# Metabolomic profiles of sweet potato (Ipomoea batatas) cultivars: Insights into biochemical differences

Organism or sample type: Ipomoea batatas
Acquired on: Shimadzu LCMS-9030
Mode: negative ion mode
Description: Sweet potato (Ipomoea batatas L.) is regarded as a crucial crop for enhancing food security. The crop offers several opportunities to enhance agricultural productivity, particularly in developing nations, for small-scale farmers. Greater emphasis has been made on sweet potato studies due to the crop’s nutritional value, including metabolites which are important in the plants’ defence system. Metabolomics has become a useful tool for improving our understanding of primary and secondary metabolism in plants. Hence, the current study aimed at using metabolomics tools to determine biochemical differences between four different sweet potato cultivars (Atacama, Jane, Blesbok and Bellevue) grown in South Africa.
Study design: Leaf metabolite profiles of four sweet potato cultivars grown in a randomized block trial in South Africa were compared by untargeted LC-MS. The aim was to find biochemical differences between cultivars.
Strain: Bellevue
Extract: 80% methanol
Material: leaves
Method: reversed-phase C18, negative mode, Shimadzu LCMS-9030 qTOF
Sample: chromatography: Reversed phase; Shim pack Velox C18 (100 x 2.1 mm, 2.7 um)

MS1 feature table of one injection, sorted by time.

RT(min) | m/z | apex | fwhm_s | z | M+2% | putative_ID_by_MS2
6.34 | 397.1359 | 9.3e3 | 7 | - | - |
6.34 | 807.3133 | 8.3e4 | 15 | 1 | - |
6.35 | 793.2976 | 2.8e4 | 16 | - | - |
6.35 | 723.5129 | 4.8e3 | 3 | - | - |
6.35 | 675.5276 | 4.0e3 | 8 | - | - |
6.35 | 809.3175 | 1.5e4 | 15 | 1 | - |
6.35 | 677.3677 | 1.1e4 | 15 | - | - |
6.35 | 675.5138 | 5.0e3 | 2 | - | - |
6.35 | 723.2270 | 4.8e3 | 4 | - | - |
6.37 | 794.3003 | 1.4e4 | 16 | - | - |
6.37 | 723.5399 | 4.5e3 | 2 | 1 | - |
6.38 | 807.4770 | 3.9e3 | 3 | - | - |
6.40 | 723.2093 | 6.4e3 | 2 | - | - |
6.41 | 528.2909 | 8.4e3 | 6 | - | - |
6.41 | 733.2387 | 1.7e4 | 7 | - | - |
6.42 | 820.1870 | 9.2e3 | 5 | 1 | 26 |
6.42 | 527.2875 | 2.4e4 | 6 | - | - | C27H43O10-
6.42 | 575.2546 | 1.2e4 | 11 | - | - |
6.42 | 734.2412 | 1.0e4 | 7 | 1 | - |
6.43 | 819.1849 | 1.3e4 | 5 | - | - |
6.43 | 576.2578 | 3.9e3 | 11 | - | - |
6.45 | 347.1722 | 1.0e4 | 3 | 1 | - |
6.45 | 311.2021 | 1.0e4 | 5 | 1 | - | C21H27O2-
6.45 | 697.3671 | 4.4e3 | 6 | - | - |
6.46 | 783.2308 | 4.7e3 | 7 | 1 | 36 |
6.49 | 559.4396 | 8.7e3 | 5 | - | - |
6.49 | 559.9826 | 4.2e3 | 4 | - | - |
6.49 | 560.3173 | 2.5e5 | 14 | 1 | - |
6.49 | 559.4118 | 1.5e4 | 4 | - | - |
6.49 | 559.4680 | 8.6e3 | 5 | - | - |
6.49 | 559.5850 | 4.8e3 | 3 | - | - |
6.49 | 559.6212 | 3.9e3 | 4 | 3 | - |
6.50 | 559.8118 | 4.1e3 | 5 | 3 | - |
6.50 | 559.6939 | 3.9e3 | 5 | 3 | - |
6.50 | 406.2608 | 6.1e3 | 5 | - | - | C23H36NO5-
6.50 | 559.6578 | 4.4e3 | 4 | 2 | - |
6.51 | 559.8437 | 4.6e3 | 6 | - | - |
6.51 | 265.1484 | 8.9e3 | 9 | 1 | 8 |
6.52 | 562.3192 | 1.6e4 | 15 | - | - |
6.53 | 687.2328 | 1.4e4 | 6 | - | - |
6.53 | 474.2636 | 9.6e3 | 6 | - | - |
6.54 | 563.3215 | 4.3e3 | 14 | 1 | - |
6.54 | 737.2253 | 4.2e3 | 7 | 1 | 32 |
6.54 | 713.3523 | 1.4e4 | 6 | - | - |
6.54 | 688.2358 | 8.8e3 | 6 | 1 | 16 |
6.56 | 773.1797 | 5.9e3 | 5 | - | - |
6.56 | 809.3288 | 7.0e3 | 5 | 1 | - |
6.56 | 528.2911 | 5.8e3 | 6 | - | - |
6.57 | 795.3131 | 5.9e3 | 5 | 1 | - |
6.57 | 774.1816 | 4.2e3 | 5 | 1 | - |
6.57 | 527.2875 | 1.9e4 | 6 | - | - | C27H43O10-
6.58 | 518.2538 | 1.7e4 | 7 | 1 | 7 |
6.60 | 559.8117 | 4.1e3 | 6 | - | - |
6.60 | 559.9828 | 4.1e3 | 5 | - | - |
6.61 | 613.2337 | 1.5e4 | 6 | - | - |
6.61 | 576.3042 | 5.7e3 | 7 | - | - |
6.61 | 130.9439 | 4.1e3 | 15 | - | - |
6.61 | 549.2850 | 1.0e5 | 7 | 1 | 38 |
6.61 | 513.3082 | 3.2e4 | 7 | - | - |
6.61 | 609.3061 | 1.1e4 | 7 | 1 | - |
6.61 | 277.2175 | 1.0e4 | 7 | 1 | - |
6.61 | 560.0317 | 4.2e3 | 6 | - | - |
6.62 | 559.3141 | 5.3e5 | 15 | - | - |
6.62 | 611.2854 | 1.0e4 | 14 | 1 | - |
6.62 | 560.8931 | 4.2e3 | 4 | - | - |
6.62 | 559.6581 | 4.1e3 | 3 | 2 | - |
6.62 | 514.3117 | 1.0e4 | 7 | 1 | - |
6.63 | 614.2363 | 6.5e3 | 6 | - | - |
6.63 | 502.2953 | 4.1e3 | 6 | 1 | - | C25H45NO7P-
6.64 | 561.0056 | 4.3e3 | 6 | 1 | - |
6.66 | 714.3571 | 5.7e3 | 4 | - | - |
6.66 | 715.3533 | 5.8e3 | 4 | 1 | - |
6.67 | 723.3829 | 9.8e4 | 4 | 1 | 11 |
6.67 | 791.3707 | 5.9e3 | 4 | 1 | - |
6.67 | 677.3774 | 1.4e4 | 4 | 1 | 11 |
6.68 | 809.3295 | 7.9e3 | 5 | 1 | 21 |
6.68 | 795.3132 | 6.0e3 | 5 | - | - |
6.70 | 645.2580 | 2.1e4 | 21 | 1 | - |
6.71 | 530.3069 | 4.9e3 | 6 | 1 | - |
6.72 | 529.3031 | 1.5e4 | 6 | 1 | 8 | C27H45O10-
6.74 | 297.1534 | 5.0e3 | 10 | - | - |
6.75 | 577.7063 | 7.1e3 | 2 | - | - |
6.75 | 578.7899 | 3.9e3 | 15 | - | - |
6.75 | 577.8958 | 5.9e3 | 8 | - | - |
6.75 | 577.9197 | 5.5e3 | 12 | - | - |
6.76 | 578.4489 | 6.6e3 | 14 | - | - |
6.76 | 578.9622 | 4.6e3 | 6 | - | - |
6.76 | 578.3943 | 4.3e3 | 8 | - | - |
6.77 | 578.8227 | 4.5e3 | 14 | - | - |
6.77 | 580.2742 | 2.8e4 | 16 | 1 | - |
6.77 | 577.9995 | 6.3e3 | 13 | - | - |
6.77 | 678.1983 | 4.5e3 | 7 | - | - |
6.77 | 595.2808 | 7.8e3 | 10 | - | - |
6.77 | 578.0804 | 6.9e3 | 13 | - | - |
6.77 | 577.8071 | 6.4e3 | 14 | - | - |
6.77 | 578.2204 | 6.0e3 | 14 | - | - |
6.77 | 579.0542 | 4.3e3 | 13 | - | - |
6.78 | 577.2707 | 5.8e5 | 20 | 1 | 20 |
6.78 | 579.0210 | 5.3e3 | 11 | - | - |
6.78 | 577.6569 | 4.7e3 | 13 | - | - |
6.78 | 579.0921 | 4.3e3 | 14 | - | - |
6.78 | 578.7021 | 3.9e3 | 15 | - | - |
6.78 | 677.1961 | 9.9e3 | 7 | - | - |
6.78 | 578.1659 | 8.3e3 | 11 | - | - |
6.78 | 578.0512 | 6.2e3 | 14 | - | - |
6.78 | 577.9726 | 4.8e3 | 13 | 2 | - |
6.78 | 578.9343 | 4.5e3 | 14 | 1 | - |
6.78 | 578.5342 | 3.9e3 | 14 | 3 | - |
6.78 | 593.2749 | 9.4e4 | 10 | - | - | LPI 18:3, C27H47O12P [M-H]-
6.78 | 578.1371 | 8.9e3 | 15 | - | - |
6.78 | 577.7758 | 6.6e3 | 8 | 3 | - |
6.78 | 577.6192 | 6.4e3 | 1 | 3 | - |
6.78 | 693.1997 | 5.7e3 | 6 | 1 | - |
6.78 | 578.9045 | 5.1e3 | 13 | - | - |
6.78 | 577.6889 | 4.0e3 | 11 | 3 | - |
6.78 | 579.1855 | 3.9e3 | 5 | - | - |
6.79 | 577.4857 | 6.4e3 | 7 | - | - |
6.79 | 578.4232 | 6.2e3 | 18 | - | - |
6.79 | 577.8407 | 5.1e3 | 5 | - | - |
6.79 | 579.4426 | 4.6e3 | 9 | 2 | - |
6.79 | 578.5055 | 4.1e3 | 15 | 1 | - |
6.79 | 580.0053 | 3.9e3 | 3 | 1 | - |
6.80 | 577.5797 | 5.9e3 | 14 | - | - |
6.80 | 579.4169 | 5.8e3 | 9 | - | - |
6.80 | 577.7464 | 5.3e3 | 12 | - | - |
6.80 | 577.8656 | 5.7e3 | 12 | 3 | - |
6.80 | 579.1267 | 4.0e3 | 9 | - | - |
6.81 | 594.2783 | 2.9e4 | 10 | - | - |
6.81 | 577.5166 | 4.5e3 | 8 | - | - |
6.82 | 577.1489 | 4.9e4 | 7 | - | - |
6.86 | 699.3830 | 1.5e4 | 6 | 1 | - |
6.87 | 578.9897 | 4.5e3 | 15 | - | - |
6.88 | 529.3033 | 8.6e3 | 6 | 1 | - |
6.88 | 577.1464 | 4.3e4 | 5 | - | - |
6.88 | 578.3939 | 3.9e3 | 3 | - | - |
6.89 | 577.7762 | 5.4e3 | 7 | - | - |
6.89 | 476.2775 | 9.0e3 | 7 | - | - | LPE 18:2, C23H44NO7P [M-H]-
6.90 | 578.9603 | 4.1e3 | 5 | - | - |
6.91 | 574.1893 | 6.4e3 | 7 | - | - |
6.92 | 474.2638 | 5.2e4 | 9 | 1 | - |
6.92 | 505.3039 | 6.4e3 | 6 | 1 | - |
6.93 | 578.1086 | 5.1e3 | 2 | - | - |
6.94 | 561.3295 | 5.3e4 | 6 | 1 | 8 |
6.94 | 551.3006 | 6.7e3 | 7 | - | - |
6.94 | 577.1551 | 1.9e4 | 3 | - | - |
6.95 | 553.2704 | 9.8e3 | 18 | - | - |
6.95 | 577.0629 | 5.0e3 | 2 | - | - |
6.98 | 595.2807 | 7.3e3 | 8 | - | - |
7.00 | 593.2749 | 9.6e4 | 8 | 1 | - |
7.00 | 505.2584 | 1.0e4 | 8 | 1 | - |
7.00 | 577.1805 | 7.7e3 | 2 | - | - |
7.01 | 578.4161 | 6.6e3 | 1 | - | - |
7.02 | 432.2248 | 2.1e4 | 13 | - | - |
7.02 | 577.4345 | 7.0e3 | 1 | - | - |
7.02 | 725.3986 | 8.1e3 | 6 | 1 | 14 |
7.03 | 578.1498 | 4.0e3 | 2 | - | - |
7.03 | 433.2280 | 4.4e3 | 14 | 1 | - |
7.04 | 431.2214 | 8.9e4 | 13 | - | - |
7.04 | 577.4411 | 4.2e3 | 2 | - | - |
7.05 | 443.2214 | 5.3e4 | 13 | 1 | - | C22H36O7P-
7.06 | 499.2091 | 4.3e3 | 13 | - | - |
7.06 | 505.3042 | 6.4e3 | 6 | - | - |
7.07 | 577.4166 | 4.1e3 | 5 | - | - |
7.08 | 564.3324 | 2.0e4 | 8 | 1 | 6 | LPC 18:2, C26H50NO7P [M+HCOO]-
7.09 | 353.2009 | 4.7e3 | 8 | 1 | - |
7.11 | 520.2695 | 2.0e4 | 8 | 1 | - | C24H43NO9P-
7.12 | 537.3292 | 1.1e4 | 5 | 1 | - |
7.20 | 579.1522 | 6.3e3 | 4 | - | - |
7.21 | 579.1765 | 5.0e3 | 2 | 1 | - |
7.23 | 595.2904 | 1.9e5 | 9 | 1 | - | C27H48O12P-
7.24 | 579.1635 | 7.2e3 | 2 | 1 | - |
7.24 | 580.4391 | 4.8e3 | 3 | - | - |
7.24 | 597.2962 | 1.4e4 | 9 | 1 | - |
7.27 | 663.2781 | 1.0e4 | 9 | 1 | - |
7.27 | 579.4509 | 6.2e3 | 9 | - | - |
7.27 | 115.9203 | 5.0e3 | 9 | - | - |
7.28 | 563.3451 | 6.8e3 | 5 | - | - |
7.29 | 311.1690 | 2.0e4 | 15 | 1 | 10 | C17H27O3S-
7.29 | 396.1173 | 6.5e3 | 6 | - | - |
7.29 | 397.2273 | 4.7e3 | 8 | - | - |
7.29 | 377.1432 | 2.6e4 | 5 | - | - |
7.29 | 638.3659 | 1.0e4 | 5 | 1 | - |
7.29 | 421.2275 | 8.2e3 | 5 | 1 | 12 |
7.29 | 116.9280 | 6.7e3 | 7 | - | - |
7.29 | 595.4406 | 5.4e3 | 4 | - | - |
7.30 | 579.2859 | 1.9e5 | 11 | 1 | 12 |
7.30 | 647.2735 | 1.0e4 | 10 | - | - |
7.30 | 425.1487 | 6.0e3 | 5 | 1 | - |
7.31 | 277.2176 | 1.3e4 | 14 | 1 | 4 |
7.31 | 378.1456 | 8.8e3 | 5 | - | - |
7.32 | 819.5288 | 2.4e4 | 7 | 1 | 17 |
7.32 | 809.4997 | 7.1e3 | 5 | 1 | 48 |
7.32 | 439.2475 | 6.0e3 | 5 | 1 | - | C20H40O8P-
7.33 | 579.4312 | 5.6e3 | 10 | 1 | - |
7.33 | 544.2671 | 4.8e3 | 4 | - | - |
7.34 | 579.1558 | 5.1e3 | 1 | - | - |
7.35 | 476.2793 | 1.5e5 | 8 | 1 | 5 | C23H43NO7P-
7.36 | 433.2369 | 8.5e4 | 8 | 1 | 5 |
7.37 | 507.2741 | 1.1e4 | 9 | 1 | - |
7.37 | 576.2049 | 1.2e4 | 7 | 1 | - |
7.38 | 293.1796 | 4.9e3 | 9 | 1 | - |
7.39 | 879.4820 | 1.3e4 | 10 | 1 | 17 |
7.41 | 547.1654 | 8.7e3 | 15 | - | - |
7.41 | 914.4673 | 6.7e3 | 15 | 1 | - |
7.41 | 445.9013 | 4.5e3 | 9 | - | - |
7.41 | 445.9261 | 4.7e3 | 8 | - | - |
7.42 | 277.1541 | 2.0e4 | 5 | - | - |
7.42 | 581.1842 | 6.1e3 | 8 | 1 | - |
7.42 | 476.4064 | 4.5e3 | 1 | - | - |
7.42 | 546.1650 | 2.8e4 | 11 | - | - |
7.42 | 445.7858 | 6.2e3 | 11 | - | - |
7.42 | 445.8777 | 6.1e3 | 5 | - | - |
7.42 | 446.1996 | 5.3e3 | 14 | 1 | 13 |
7.42 | 278.1538 | 4.6e3 | 1 | - | - |
7.43 | 446.0231 | 5.1e3 | 9 | 2 | - |
7.43 | 445.8534 | 4.4e3 | 8 | - | - |
7.43 | 446.3948 | 4.0e3 | 11 | - | - |
7.43 | 445.2373 | 6.0e5 | 21 | 1 | 8 | C22H38O7P-
7.43 | 891.4820 | 3.5e4 | 8 | 1 | 17 | C44H77O14P2-
7.43 | 446.0703 | 3.9e3 | 5 | - | - |
7.44 | 445.5098 | 6.8e3 | 10 | - | - |
7.44 | 445.7587 | 6.7e3 | 4 | 3 | - |
7.44 | 445.6810 | 6.1e3 | 10 | - | - |
7.44 | 445.6543 | 4.8e3 | 9 | - | - |
7.44 | 445.9980 | 5.2e3 | 7 | - | - |
7.44 | 445.4562 | 5.1e3 | 9 | - | - |
7.44 | 483.2643 | 4.9e3 | 9 | - | - |
7.44 | 545.1626 | 7.4e4 | 11 | - | - |
7.44 | 913.4641 | 1.3e4 | 15 | - | - |
7.44 | 445.8337 | 6.3e3 | 9 | 3 | - |
7.44 | 445.8060 | 5.2e3 | 9 | - | - |
7.44 | 445.9481 | 4.4e3 | 10 | - | - |
7.44 | 446.3464 | 3.9e3 | 16 | - | - |
7.45 | 448.2457 | 6.6e3 | 16 | - | - |
7.45 | 445.7307 | 5.8e3 | 10 | - | - |
7.45 | 277.1538 | 1.9e4 | 7 | - | - |
7.45 | 605.2423 | 4.4e3 | 10 | - | - |
7.46 | 543.1678 | 4.6e3 | 10 | - | - |
7.46 | 543.2143 | 3.9e3 | 19 | - | - |
7.46 | 446.3732 | 4.9e3 | 10 | - | - |
7.48 | 555.2858 | 2.2e5 | 9 | 1 | 11 |
7.49 | 571.2903 | 6.9e3 | 7 | - | - | LPI 16:0, C25H49O12P [M-H]-
7.54 | 407.2212 | 1.1e4 | 10 | - | - |
7.55 | 326.1880 | 5.2e3 | 15 | - | - |
7.56 | 555.4279 | 4.2e3 | 9 | - | - |
7.58 | 513.2246 | 1.9e4 | 21 | - | - | C23H39NaO9P-
7.58 | 564.1367 | 6.1e3 | 17 | 1 | - |
7.58 | 555.1499 | 4.2e3 | 2 | - | - |
7.58 | 581.2113 | 3.9e3 | 8 | 1 | - |
7.59 | 325.1847 | 2.3e4 | 14 | - | - | C18H29O3S-
7.59 | 514.2281 | 5.5e3 | 21 | - | - |
7.60 | 379.1588 | 6.2e3 | 6 | - | - |
7.60 | 398.1329 | 4.3e3 | 6 | 1 | 46 |
7.64 | 481.2583 | 1.4e5 | 9 | 1 | - |
7.64 | 623.2728 | 5.0e3 | 18 | - | - |
7.65 | 555.1577 | 5.7e3 | 2 | - | - |
7.65 | 409.2368 | 1.2e4 | 13 | - | - |
7.65 | 555.1722 | 5.3e3 | 3 | - | - |
7.66 | 549.2460 | 5.3e3 | 8 | 1 | - |
7.67 | 277.1530 | 5.7e3 | 3 | 1 | - |
7.70 | 452.2794 | 8.0e3 | 8 | - | - | C21H43NO7P-
7.70 | 551.2616 | 5.4e3 | 7 | - | - |
7.71 | 582.1862 | 4.0e3 | 5 | - | - |
7.71 | 483.2738 | 1.5e5 | 8 | 1 | 5 |
7.72 | 581.3017 | 1.5e5 | 9 | 1 | 11 |
7.72 | 555.4199 | 4.1e3 | 3 | - | - |
7.72 | 571.2906 | 4.7e3 | 8 | - | - | LPI 16:0, C25H49O12P [M-H]-
7.74 | 649.2894 | 4.9e3 | 6 | 1 | 16 |
7.74 | 597.3062 | 1.5e4 | 6 | 1 | 8 | C27H50O12P-
7.77 | 547.3057 | 4.4e4 | 8 | 1 | - |
7.77 | 581.1808 | 7.9e3 | 3 | - | - |
7.77 | 447.4036 | 5.0e3 | 1 | - | - |
7.79 | 545.1701 | 5.1e3 | 1 | - | - |
7.80 | 447.4671 | 3.9e3 | 1 | - | - |
7.80 | 583.1993 | 7.0e3 | 10 | 1 | - |
7.81 | 516.2439 | 5.1e3 | 32 | - | - |
7.82 | 515.2405 | 1.7e4 | 31 | - | - |
7.82 | 545.1822 | 6.0e3 | 13 | - | - |
7.83 | 435.2525 | 6.5e3 | 8 | - | - |
7.83 | 447.6237 | 6.0e3 | 2 | - | - |
7.83 | 547.1783 | 8.1e4 | 21 | - | - |
7.83 | 549.1812 | 9.1e3 | 21 | - | - |
7.83 | 447.5535 | 5.1e3 | 3 | - | - |
7.83 | 447.5931 | 4.5e3 | 4 | - | - |
7.85 | 448.6662 | 5.6e3 | 10 | - | - |
7.87 | 548.1807 | 2.9e4 | 20 | - | - |
7.87 | 447.8510 | 7.2e3 | 11 | - | - |
7.87 | 448.6189 | 4.2e3 | 21 | - | - |
7.88 | 478.2948 | 1.2e4 | 14 | - | - | C23H45NO7P-
7.88 | 449.2584 | 5.9e4 | 21 | - | - |
7.88 | 917.4955 | 2.2e4 | 13 | - | - |
7.88 | 447.6716 | 6.7e3 | 19 | - | - |
7.88 | 448.0409 | 6.6e3 | 19 | - | - |
7.88 | 448.7412 | 5.4e3 | 15 | - | - |
7.88 | 448.6456 | 4.2e3 | 19 | - | - |
7.89 | 447.8033 | 8.1e3 | 18 | - | - |
7.89 | 448.6912 | 4.7e3 | 20 | 3 | - |
7.89 | 895.5134 | 5.8e4 | 10 | - | - |
7.89 | 279.2334 | 1.5e4 | 16 | - | - |
7.90 | 447.9664 | 6.0e3 | 19 | 2 | - |
7.90 | 447.8974 | 4.5e3 | 18 | - | - |
7.90 | 448.2562 | 3.3e5 | 21 | - | - |
7.90 | 447.9911 | 5.8e3 | 17 | - | - |
7.90 | 447.2530 | 6.5e5 | 29 | - | - |
7.90 | 448.0135 | 6.8e3 | 19 | 2 | - |
7.90 | 447.8705 | 5.5e3 | 18 | - | - |
7.90 | 447.9187 | 5.4e3 | 19 | - | - |
7.90 | 448.8230 | 4.4e3 | 11 | 1 | - |
7.90 | 545.2303 | 4.4e3 | 13 | - | - |
7.91 | 896.5170 | 3.0e4 | 10 | 1 | - |
7.91 | 279.1681 | 2.8e4 | 17 | - | - |
7.91 | 450.2627 | 8.6e3 | 20 | - | - |
7.91 | 448.7935 | 4.1e3 | 20 | - | - |
7.91 | 447.6278 | 8.5e3 | 5 | - | - |
7.91 | 447.8237 | 7.5e3 | 17 | - | - |
7.91 | 447.7764 | 7.2e3 | 2 | 3 | - |
7.92 | 918.4989 | 1.1e4 | 13 | - | - |
7.92 | 448.7172 | 4.0e3 | 20 | - | - |
7.93 | 448.7655 | 4.3e3 | 19 | - | - |
7.93 | 280.1724 | 5.3e3 | 7 | - | - |
7.93 | 479.2989 | 3.9e3 | 13 | - | - |
7.95 | 447.5942 | 4.7e3 | 10 | - | - |
7.97 | 959.5979 | 5.5e3 | 9 | 1 | 23 |
7.98 | 619.2580 | 5.8e3 | 6 | 1 | - |
8.03 | 869.4977 | 2.4e4 | 19 | 1 | - |
8.03 | 339.2005 | 4.0e4 | 7 | 1 | 9 |
8.03 | 448.0674 | 4.1e3 | 3 | - | - |
8.04 | 530.1755 | 4.0e3 | 22 | - | - |
8.05 | 447.1885 | 5.7e3 | 2 | - | - |
8.05 | 448.4129 | 3.9e3 | 8 | - | - |
8.05 | 447.5567 | 7.2e3 | 7 | - | - |
8.05 | 447.6978 | 6.5e3 | 2 | - | - |
8.06 | 566.1525 | 8.6e3 | 14 | - | - |
8.10 | 443.2484 | 1.2e4 | 7 | 1 | - |
8.10 | 843.4821 | 4.9e3 | 10 | - | - | C40H77O14P2-
8.13 | 521.1626 | 2.0e4 | 18 | 1 | 14 |
8.13 | 891.4797 | 9.1e3 | 24 | - | - |
8.13 | 421.3732 | 5.8e3 | 2 | - | - |
8.14 | 892.4834 | 4.5e3 | 23 | - | - |
8.16 | 591.2629 | 2.0e4 | 8 | 1 | - |
8.16 | 421.2370 | 3.1e5 | 25 | - | - | C20H38O7P-
8.17 | 422.2404 | 7.0e4 | 24 | - | - |
8.19 | 403.2862 | 1.0e4 | 7 | 1 | 5 | C25H39O4-
8.19 | 421.3805 | 6.5e3 | 14 | - | - |
8.23 | 489.2245 | 9.4e3 | 14 | - | - |
8.25 | 447.4015 | 4.5e3 | 3 | - | - |
8.26 | 279.1706 | 4.5e3 | 4 | - | - |
8.30 | 423.3973 | 6.9e3 | 2 | 1 | - |
8.31 | 871.5105 | 5.2e3 | 9 | - | - |
8.32 | 421.3603 | 5.1e3 | 8 | - | - |
8.34 | 523.1781 | 1.3e4 | 13 | - | - |
8.34 | 255.1749 | 1.1e4 | 4 | - | - |
8.35 | 425.2586 | 2.4e4 | 18 | 1 | 3 |
8.35 | 421.3585 | 4.9e3 | 4 | - | - |
8.36 | 524.1808 | 4.8e3 | 12 | 1 | 13 |
8.36 | 847.5131 | 1.0e4 | 8 | - | - | C40H81O14P2-
8.36 | 255.2332 | 5.6e3 | 13 | - | - |
8.37 | 423.2527 | 4.6e5 | 22 | 1 | - | C20H40O7P-
8.37 | 255.1731 | 1.1e4 | 10 | - | - |
8.37 | 848.5166 | 4.5e3 | 8 | - | - |
8.38 | 492.2437 | 5.5e3 | 21 | - | - |
8.38 | 870.4988 | 4.6e3 | 9 | - | - |
8.40 | 491.2403 | 2.0e4 | 23 | - | - |
8.40 | 255.1763 | 1.0e4 | 2 | - | - |
8.42 | 473.2684 | 5.2e3 | 10 | - | - |
8.44 | 786.5759 | 6.4e3 | 16 | 1 | 17 | C43H80NO11-
8.45 | 872.5218 | 8.6e3 | 17 | - | - |
8.46 | 776.5470 | 5.4e3 | 14 | 1 | - |
8.55 | 423.3952 | 7.3e3 | 4 | - | - |
8.57 | 255.1720 | 6.2e3 | 2 | - | - |
8.58 | 383.1901 | 4.8e3 | 5 | 1 | - |
8.58 | 559.2280 | 4.6e3 | 19 | - | - |
8.59 | 255.1770 | 4.1e3 | 4 | - | - |
8.60 | 423.3953 | 7.1e3 | 3 | - | - |
8.64 | 873.5257 | 5.8e3 | 19 | - | - |
8.66 | 450.2717 | 6.2e4 | 13 | 1 | - |
8.66 | 281.1858 | 4.8e3 | 3 | - | - |
8.68 | 449.2683 | 2.5e5 | 13 | - | - | C22H42O7P-
8.68 | 549.1945 | 4.2e3 | 12 | - | - |
8.69 | 517.2559 | 1.3e4 | 21 | - | - | C23H43NaO9P-
8.70 | 281.1853 | 4.3e3 | 2 | - | - |
8.89 | 409.3120 | 2.8e4 | 4 | 1 | 6 |
8.95 | 605.2783 | 1.3e4 | 5 | 1 | 10 |
8.99 | 473.2836 | 2.8e4 | 14 | - | - |
9.00 | 474.2869 | 8.2e3 | 14 | - | - |
9.02 | 431.3175 | 6.5e4 | 7 | 1 | 6 |
9.08 | 515.2792 | 3.9e3 | 12 | 1 | - |
9.13 | 475.2843 | 1.3e4 | 14 | 1 | - |
9.19 | 457.3331 | 1.2e4 | 7 | - | - |
9.31 | 619.4232 | 8.0e3 | 11 | 1 | 12 |
9.34 | 387.2911 | 1.8e4 | 6 | - | - |
9.35 | 709.4821 | 4.8e3 | 106 | - | - | *OCC(COP(=O)(O)OC)O* with * = 2 chains, 36:4 in total, C40H71O8P [M-H]-
9.36 | 388.2945 | 5.2e3 | 6 | 1 | - |
9.41 | 707.4675 | 8.6e3 | 57 | - | - | C40H68O8P-
9.42 | 355.3224 | 1.3e4 | 7 | - | - |
9.43 | 708.4709 | 4.1e3 | 55 | - | - |
9.54 | 607.4232 | 6.2e3 | 8 | 1 | - |
9.55 | 413.3069 | 8.2e3 | 7 | 1 | 8 |
10.02 | 621.4386 | 1.6e4 | 10 | 1 | - |
10.02 | 611.4100 | 8.4e3 | 9 | 1 | 43 |
